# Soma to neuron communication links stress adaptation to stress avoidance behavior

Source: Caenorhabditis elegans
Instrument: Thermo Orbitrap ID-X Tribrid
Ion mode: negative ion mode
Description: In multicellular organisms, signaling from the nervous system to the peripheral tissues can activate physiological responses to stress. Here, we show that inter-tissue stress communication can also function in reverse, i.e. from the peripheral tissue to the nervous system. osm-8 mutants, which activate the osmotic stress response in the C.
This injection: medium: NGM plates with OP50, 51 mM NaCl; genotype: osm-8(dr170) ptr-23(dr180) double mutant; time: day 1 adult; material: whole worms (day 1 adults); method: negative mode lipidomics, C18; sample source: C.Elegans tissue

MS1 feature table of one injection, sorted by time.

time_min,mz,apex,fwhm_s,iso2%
6.29,499.364,4.8e4,15,-
6.31,746.497,1.1e5,15,-
6.31,448.227,8.1e4,14,-
6.31,507.280,7.9e4,17,-
6.31,284.122,4.9e4,56,-
6.31,443.337,4.5e4,11,-
6.34,910.580,2.0e5,11,-
6.34,862.580,8.5e4,6,-
6.34,876.591,7.5e4,32,-
6.34,561.255,4.5e4,23,-
6.36,846.528,3.1e5,8,-
6.36,729.449,2.5e5,6,-
6.36,411.348,2.3e5,9,-
6.36,299.006,4.2e4,6,-
6.39,762.534,2.9e5,8,-
6.39,912.559,5.6e4,8,-
6.41,796.513,2.2e5,17,-
6.44,750.534,1.6e5,6,-
6.44,916.531,8.1e4,9,-
6.44,886.580,6.9e4,6,-
6.44,669.510,5.1e4,6,-
6.46,756.460,2.2e5,6,-
6.49,536.372,1.9e5,8,-
6.49,698.536,1.4e5,8,-
6.49,257.240,6.4e4,264,-
6.49,872.567,5.3e4,6,-
6.49,389.145,4.0e4,56,-
6.51,712.552,5.2e4,6,-
6.51,535.473,4.4e4,6,-
6.51,491.213,4.2e4,9,-
6.54,411.384,2.0e5,8,-
6.54,887.519,7.5e4,18,-
6.54,434.211,6.8e4,111,-
6.54,860.500,6.1e4,15,-
6.54,415.306,5.4e4,47,-
6.54,427.270,5.3e4,18,-
6.54,339.217,4.6e4,20,-
6.54,533.333,4.0e4,12,-
6.54,555.463,4.0e4,6,-
6.54,549.328,3.9e4,27,-
